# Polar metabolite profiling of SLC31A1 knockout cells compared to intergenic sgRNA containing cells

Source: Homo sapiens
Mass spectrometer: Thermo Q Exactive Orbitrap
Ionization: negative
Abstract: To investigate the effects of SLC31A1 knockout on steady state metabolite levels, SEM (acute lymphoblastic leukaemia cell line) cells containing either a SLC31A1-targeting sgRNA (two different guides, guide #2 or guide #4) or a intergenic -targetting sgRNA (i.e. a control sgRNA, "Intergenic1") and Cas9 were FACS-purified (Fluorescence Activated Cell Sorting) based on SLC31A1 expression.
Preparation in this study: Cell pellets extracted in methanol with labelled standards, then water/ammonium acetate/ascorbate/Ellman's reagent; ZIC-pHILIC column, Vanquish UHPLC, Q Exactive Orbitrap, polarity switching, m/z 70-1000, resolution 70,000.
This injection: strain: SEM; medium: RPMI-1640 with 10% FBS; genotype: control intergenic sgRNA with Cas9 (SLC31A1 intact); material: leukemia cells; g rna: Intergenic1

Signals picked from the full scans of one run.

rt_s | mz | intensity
206 | 379.007 | 7.9e5
206 | 167.994 | 2.6e5
208 | 392.986 | 7.1e5
208 | 170.010 | 2.8e5
209 | 462.899 | 7.3e5
209 | 133.994 | 7.2e5
209 | 135.002 | 7.1e5
209 | 153.007 | 6.1e5
209 | 179.004 | 4.6e5
209 | 138.990 | 3.5e5
210 | 168.030 | 2.9e5
210 | 129.056 | 1.9e5
211 | 552.935 | 1.2e6
211 | 448.980 | 4.5e5
211 | 458.875 | 4.3e5
211 | 163.982 | 1.6e5
212 | 319.969 | 3.0e5
213 | 133.017 | 5.5e5
213 | 94.996 | 3.1e5
213 | 412.955 | 2.7e5
213 | 367.971 | 1.8e5
213 | 299.041 | 1.7e5
213 | 114.729 | 1.5e5
215 | 178.929 | 6.3e5
215 | 411.963 | 4.5e5
215 | 908.841 | 4.1e5
215 | 138.990 | 3.1e5
215 | 87.045 | 2.4e5
215 | 190.970 | 2.0e5
215 | 192.936 | 1.8e5
216 | 162.993 | 5.6e5
216 | 458.942 | 4.1e5
216 | 154.968 | 3.4e5
216 | 121.998 | 2.7e5
216 | 274.984 | 2.3e5
216 | 94.989 | 1.9e5
217 | 153.988 | 3.5e5
217 | 150.998 | 3.4e5
217 | 179.006 | 3.3e5
218 | 426.703 | 7.5e5
218 | 216.933 | 6.0e5
218 | 148.946 | 4.4e5
218 | 167.988 | 3.7e5
218 | 194.004 | 3.3e5
218 | 140.971 | 2.8e5
220 | 149.043 | 3.8e5
220 | 78.011 | 3.6e5
220 | 165.989 | 2.5e5
220 | 404.929 | 2.2e5
220 | 153.959 | 1.8e5
221 | 341.956 | 6.6e5
221 | 293.952 | 6.3e5
221 | 448.919 | 4.9e5
221 | 94.996 | 4.8e5
221 | 174.997 | 4.0e5
221 | 400.949 | 2.8e5
221 | 125.978 | 2.8e5
223 | 179.056 | 5.8e5
223 | 135.971 | 4.8e5
223 | 106.995 | 3.1e5
223 | 96.977 | 3.1e5
224 | 169.008 | 7.5e5
224 | 295.964 | 6.5e5
224 | 118.030 | 5.2e5
224 | 526.861 | 5.2e5
224 | 106.987 | 1.8e5
225 | 143.966 | 7.7e5
225 | 155.963 | 7.4e5
225 | 136.990 | 5.2e5
225 | 101.024 | 4.3e5
225 | 116.964 | 4.1e5
225 | 184.954 | 3.6e5
225 | 137.978 | 3.5e5
226 | 122.995 | 8.4e5
226 | 384.943 | 8.4e5
226 | 877.873 | 5.2e5
227 | 414.920 | 5.4e5
227 | 105.021 | 4.1e5
227 | 83.991 | 3.2e5
227 | 116.014 | 3.1e5
227 | 199.960 | 3.0e5
227 | 99.009 | 2.5e5
228 | 92.014 | 1.3e6
228 | 260.923 | 7.0e5
228 | 308.959 | 6.2e5
228 | 106.996 | 5.5e5
228 | 858.885 | 4.2e5
228 | 296.956 | 3.4e5
228 | 154.010 | 2.5e5
230 | 427.178 | 1.1e6
230 | 139.963 | 8.4e5
230 | 153.988 | 5.9e5
230 | 152.983 | 5.4e5
230 | 335.947 | 5.0e5
230 | 178.929 | 4.7e5
230 | 179.058 | 4.6e5
230 | 149.044 | 3.5e5
231 | 185.960 | 1.4e6
231 | 106.736 | 1.1e6
231 | 291.949 | 6.2e5
